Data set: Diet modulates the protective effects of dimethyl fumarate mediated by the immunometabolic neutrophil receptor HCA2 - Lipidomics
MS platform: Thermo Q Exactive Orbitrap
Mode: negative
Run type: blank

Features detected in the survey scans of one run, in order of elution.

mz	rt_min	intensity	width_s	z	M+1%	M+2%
970.340	30.62	1.7e4	13	-	-	-
701.445	30.62	1.7e4	16	-	-	-
435.895	30.62	1.5e4	8	-	-	-
784.536	30.62	1.5e4	15	-	-	-
1032.813	30.64	2.6e4	49	-	-	-
1110.795	30.64	1.5e4	7	-	-	-
1250.708	30.66	2.4e4	6	-	-	-
639.340	30.66	1.9e4	23	-	-	-
1069.801	30.66	1.6e4	14	-	-	-
1027.833	30.68	2.6e4	52	-	-	-
1476.721	30.68	2.0e4	37	-	-	-
565.801	30.68	1.9e4	15	-	-	-
1166.991	30.68	1.7e4	9	-	-	-
788.814	30.68	1.6e4	15	-	-	-
896.839	30.71	2.1e4	8	-	-	-
1462.704	30.71	1.8e4	13	-	-	-
1106.800	30.73	1.9e4	21	-	-	-
306.919	30.73	1.8e4	16	-	-	-
729.865	30.73	1.6e4	15	-	-	-
644.903	30.73	1.6e4	20	-	-	-
649.860	30.73	1.6e4	16	-	-	-
1003.834	30.75	2.7e4	54	-	-	-
983.789	30.75	2.1e4	50	-	-	-
918.892	30.75	2.1e4	38	-	-	-
916.853	30.75	2.0e4	18	-	-	-
855.835	30.75	2.0e4	16	-	-	-
702.106	30.75	1.9e4	35	-	-	-
527.872	30.75	1.8e4	22	-	-	-
650.777	30.75	1.7e4	14	-	-	-
984.842	30.75	1.6e4	8	-	-	-
691.453	30.75	1.5e4	14	-	-	-
908.861	30.77	2.3e4	49	-	-	-
1202.782	30.77	2.1e4	10	-	-	-
639.858	30.77	2.0e4	19	-	-	-
650.869	30.77	1.4e4	9	-	-	-
774.371	30.80	2.2e4	11	-	-	-
1123.771	30.80	2.1e4	8	-	-	-
674.887	30.80	2.1e4	80	-	-	-
1005.825	30.80	2.0e4	13	-	-	-
564.938	30.80	1.8e4	14	-	-	-
